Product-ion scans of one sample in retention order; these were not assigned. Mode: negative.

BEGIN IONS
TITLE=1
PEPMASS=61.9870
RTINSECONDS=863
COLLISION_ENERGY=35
60.992 1
61.987 100
61.995 26
END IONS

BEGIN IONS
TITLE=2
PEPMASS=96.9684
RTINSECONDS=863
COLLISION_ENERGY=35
79.956 100
END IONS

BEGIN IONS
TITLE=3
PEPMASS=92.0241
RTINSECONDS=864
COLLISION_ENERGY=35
50.002 6
65.013 100
92.024 86
END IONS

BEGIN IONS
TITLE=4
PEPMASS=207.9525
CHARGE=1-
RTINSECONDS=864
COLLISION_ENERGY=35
71.885 3
74.993 4
104.077 4
137.844 4
141.025 4
154.036 4
207.953 100
END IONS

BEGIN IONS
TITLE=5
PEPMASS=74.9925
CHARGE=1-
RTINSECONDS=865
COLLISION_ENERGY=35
59.966 1
74.993 100
END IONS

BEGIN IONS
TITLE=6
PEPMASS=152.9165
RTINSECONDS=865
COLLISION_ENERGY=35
152.917 100
152.953 1
152.970 1
END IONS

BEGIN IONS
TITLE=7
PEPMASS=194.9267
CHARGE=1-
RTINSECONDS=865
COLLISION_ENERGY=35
96.959 100
136.939 23
194.930 24
END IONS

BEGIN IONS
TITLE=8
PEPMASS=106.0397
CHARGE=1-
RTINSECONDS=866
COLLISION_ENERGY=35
64.018 10
65.013 15
106.040 100
END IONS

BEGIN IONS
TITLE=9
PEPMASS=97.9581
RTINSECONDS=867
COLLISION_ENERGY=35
80.955 4
81.952 2
97.958 100
END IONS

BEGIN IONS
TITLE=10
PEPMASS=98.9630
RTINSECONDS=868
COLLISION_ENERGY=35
81.952 23
98.963 100
END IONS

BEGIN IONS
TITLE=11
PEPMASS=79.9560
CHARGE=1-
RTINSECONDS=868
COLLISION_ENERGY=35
79.956 100
END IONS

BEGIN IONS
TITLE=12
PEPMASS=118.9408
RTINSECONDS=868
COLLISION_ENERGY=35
95.951 29
118.941 100
END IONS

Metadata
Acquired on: Q Exactive
Study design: Stable-isotope probing of natural marine microbial communities from Puget Sound seawater spiked with 13C7,15N-labelled homarine. Particulate samples were collected over a time course (0 to 96 hours) to track homarine degradation products, with unamended seawater as control.
Sample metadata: method: HILIC negative mode DDA; latitude and longitude as deposited: 48.15 N, 123.01 W; treatment: unamended control (no labelled homarine); setting: Puget Sound seawater, 8 m depth, summer; time: 0 hours; material: marine particulate matter on filter
Project: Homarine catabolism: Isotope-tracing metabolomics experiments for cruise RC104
